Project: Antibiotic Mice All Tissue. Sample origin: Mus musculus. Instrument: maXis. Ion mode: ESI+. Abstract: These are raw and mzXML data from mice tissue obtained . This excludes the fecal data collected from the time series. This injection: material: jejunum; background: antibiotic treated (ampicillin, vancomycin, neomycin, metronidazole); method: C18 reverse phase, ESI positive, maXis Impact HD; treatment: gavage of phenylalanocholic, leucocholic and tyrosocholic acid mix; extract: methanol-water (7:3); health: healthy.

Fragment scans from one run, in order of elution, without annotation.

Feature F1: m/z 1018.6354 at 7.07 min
very strong: 341.3011	421.2688	496.3340	526.3125
strong: 342.3050	494.3159	497.3405	508.3008	510.3525	527.3173
medium: 88.0398	104.1069	106.0512	155.0116	173.0200	343.3088	353.3030	354.3019	476.3055	509.2998	511.3562	522.3504

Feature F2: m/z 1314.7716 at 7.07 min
very strong: 526.3094
strong: 527.3146	1051.6147
medium: 508.2993	510.3471	522.3423	526.2563	528.3220	1052.6128	1053.6185
weak: 341.2956	511.3211

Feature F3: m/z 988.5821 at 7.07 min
very strong: 341.3030	526.3117
strong: 106.0496	342.3053	421.2644	508.2984
medium: 155.0062	184.0724	260.0499	343.3115	354.2965	422.2632	496.3379	509.2956	522.3536	526.2609	527.3143
weak: 88.0411	242.0415	510.3558	523.3733	528.3131

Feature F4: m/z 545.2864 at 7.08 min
very strong: 184.0717
strong: 104.1071
medium: 341.3006	461.2594	530.3581
weak: 207.9976	258.1058

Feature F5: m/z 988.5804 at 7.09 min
very strong: 341.3035	526.3130
strong: 106.0495	342.3046	421.2661	508.3009	527.3120
medium: 184.0757	215.1358	260.0482	354.2990	422.2729	504.2970	509.3062	510.3516	522.3513	523.3539	528.3193
weak: 88.0381	183.0437	505.3072	526.2349

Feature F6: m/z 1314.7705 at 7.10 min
very strong: 526.3107
strong: 527.3195
medium: 482.3171	483.3236	496.3351	510.3563	520.3345	522.3449	527.2631	528.3161	548.3678	970.6882	1007.6205	1051.6006	1052.6168
weak: 483.1633	549.3518	1053.6842

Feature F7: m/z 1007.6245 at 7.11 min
very strong: 341.3022
strong: 342.3065	482.3205
medium: 483.3260
weak: 343.3065	526.3152

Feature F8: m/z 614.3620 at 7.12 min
very strong: 341.3024
strong: 140.0686	158.0804	176.0901	342.3060
medium: 122.0585	159.0847	220.0338	276.0615	294.0695	542.3140	560.3309
weak: 98.0596	141.0700	268.2568	285.2754	318.2940	543.3222	561.3378

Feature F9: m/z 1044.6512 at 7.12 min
very strong: 341.3011	526.3102
strong: 106.0502	342.3027	421.2662	508.3023	527.3109
medium: 354.2935	422.2717	509.3021	518.3206	522.3464	526.2156	528.3137
weak: 88.0404	155.0128	260.0398	341.2206	520.3356

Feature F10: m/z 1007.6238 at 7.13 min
very strong: 341.3020
strong: 342.3048	482.3212
medium: 483.3257
weak: 343.3102

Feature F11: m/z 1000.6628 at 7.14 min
very strong: 341.3018
strong: 342.3052	482.3209	536.3668
medium: 184.0721	464.3127	483.3259	522.3483	537.3711
weak: 104.1074	216.0557	421.2694	497.3272	518.3254	520.3345	541.3447	542.3269

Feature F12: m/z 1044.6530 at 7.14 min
very strong: 341.3019	526.3107
strong: 421.2645	508.2985	527.3159
medium: 105.1101	106.0502	342.3063	354.2989	422.2781	482.3252	496.3361	509.3029	518.3200	520.3494	522.3525	523.3480	528.3109
weak: 184.0696	260.0443	421.2210	452.3079
